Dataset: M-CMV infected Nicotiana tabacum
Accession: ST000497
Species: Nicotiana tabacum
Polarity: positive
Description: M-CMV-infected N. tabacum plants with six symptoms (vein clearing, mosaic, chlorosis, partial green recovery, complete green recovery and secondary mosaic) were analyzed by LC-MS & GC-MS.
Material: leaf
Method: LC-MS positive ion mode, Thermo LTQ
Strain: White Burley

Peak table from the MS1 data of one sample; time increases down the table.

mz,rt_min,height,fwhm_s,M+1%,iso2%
517.2,2.78,1.5e4,3,-,-
351.1,2.78,1.3e4,3,-,-
485.3,2.78,1.3e4,4,-,-
435.1,2.78,1.2e4,4,-,-
548.0,2.78,1.1e4,4,-,-
419.4,2.78,5.3e4,2,-,-
656.4,2.78,2.1e4,3,-,-
476.9,2.78,1.5e4,4,-,-
343.4,2.78,1.4e4,2,-,-
615.3,2.78,1.3e4,2,64,-
326.3,2.78,1.3e4,5,-,-
501.1,2.78,1.3e4,3,-,-
603.4,2.78,1.1e4,2,-,-
295.7,2.78,1.0e4,3,-,-
435.6,2.79,1.2e4,3,-,-
287.1,2.80,4.1e4,3,-,-
194.1,2.80,3.8e4,3,-,-
282.1,2.80,3.5e4,2,-,-
374.1,2.80,3.4e4,2,-,-
236.2,2.80,3.4e4,3,-,-
379.3,2.80,2.4e4,2,-,-
437.3,2.80,2.3e4,4,-,-
309.4,2.80,1.6e4,4,-,-
257.1,2.81,5.0e4,2,-,-
358.2,2.81,2.9e4,1,-,-
429.4,2.81,1.8e4,3,-,-
570.1,2.81,1.8e4,2,45,-
258.2,2.81,1.5e4,5,-,-
291.1,2.81,1.4e4,3,-,-
424.2,2.82,1.7e4,2,-,-
353.1,2.82,1.6e4,3,-,-
406.1,2.83,5.2e4,2,-,-
175.1,2.83,1.8e4,3,-,-
347.4,2.83,4.7e4,2,18,-
266.0,2.83,4.0e4,2,-,-
188.1,2.83,3.9e4,4,-,-
375.4,2.83,3.5e4,2,-,-
115.1,2.83,2.1e4,12,-,-
174.1,2.83,2.0e4,4,-,-
578.5,2.83,1.3e4,5,-,-
335.3,2.83,1.0e4,3,-,-
340.4,2.84,5.4e4,2,29,-
339.4,2.84,3.3e4,2,-,-
317.3,2.84,2.9e4,2,-,-
302.2,2.84,1.7e4,3,-,-
318.2,2.84,1.6e4,2,-,-
131.0,2.84,1.3e4,11,-,-
337.2,2.84,1.0e4,13,-,-
296.1,2.84,1.0e4,6,-,-
307.2,2.84,1.0e4,2,-,-
403.4,2.84,1.0e4,5,-,-
392.2,2.85,1.7e4,9,-,-
80.2,2.85,1.2e4,3,-,-
484.5,2.86,2.9e4,2,32,23
471.4,2.86,1.5e4,2,31,-
465.3,2.86,1.2e4,2,-,-
425.3,2.86,5.4e4,2,20,-
241.3,2.86,1.2e4,5,-,-
297.2,2.86,1.1e4,11,-,-
496.4,2.87,1.1e4,2,-,-
438.4,2.87,1.1e4,7,-,-
356.1,2.88,2.8e4,2,29,-
245.2,2.88,2.1e4,2,-,-
355.3,2.88,1.6e4,2,-,-
672.8,2.88,1.1e4,2,-,-
563.0,2.88,2.9e4,2,32,-
339.2,2.88,1.7e4,4,-,-
361.3,2.88,1.3e4,3,-,-
315.3,2.88,1.1e4,3,-,-
238.2,2.89,1.7e4,2,-,-
314.2,2.89,1.5e4,4,-,-
373.3,2.89,1.1e4,3,-,-
243.2,2.89,1.1e4,3,-,-
292.4,2.89,1.1e4,4,-,-
183.1,2.90,3.4e4,3,-,-
395.2,2.90,1.9e4,3,-,-
286.3,2.90,1.4e4,5,-,-
393.4,2.90,1.2e4,3,-,-
222.1,2.90,5.6e4,2,-,-
705.4,2.90,5.5e4,2,38,10
701.2,2.90,3.4e4,1,37,-
317.3,2.90,3.0e4,3,-,-
326.2,2.90,2.3e4,2,-,-
331.3,2.90,1.6e4,2,-,-
379.5,2.90,1.4e4,3,-,-
227.1,2.90,1.3e4,4,-,-
523.0,2.90,1.3e4,2,-,-
402.3,2.90,1.1e4,2,-,-
233.2,2.90,1.0e4,8,-,-
317.2,2.91,4.0e4,3,-,-
380.3,2.91,1.1e4,3,-,-
506.2,2.92,1.9e4,4,-,-
239.3,2.92,1.5e4,6,-,-
311.5,2.92,1.3e4,4,-,-
276.2,2.92,1.2e4,2,-,-
466.4,2.93,1.3e4,2,-,-
579.3,2.93,1.3e4,3,-,-
240.2,2.93,1.4e4,3,-,-
445.3,2.94,4.0e4,3,26,28
423.2,2.94,3.4e4,3,29,-
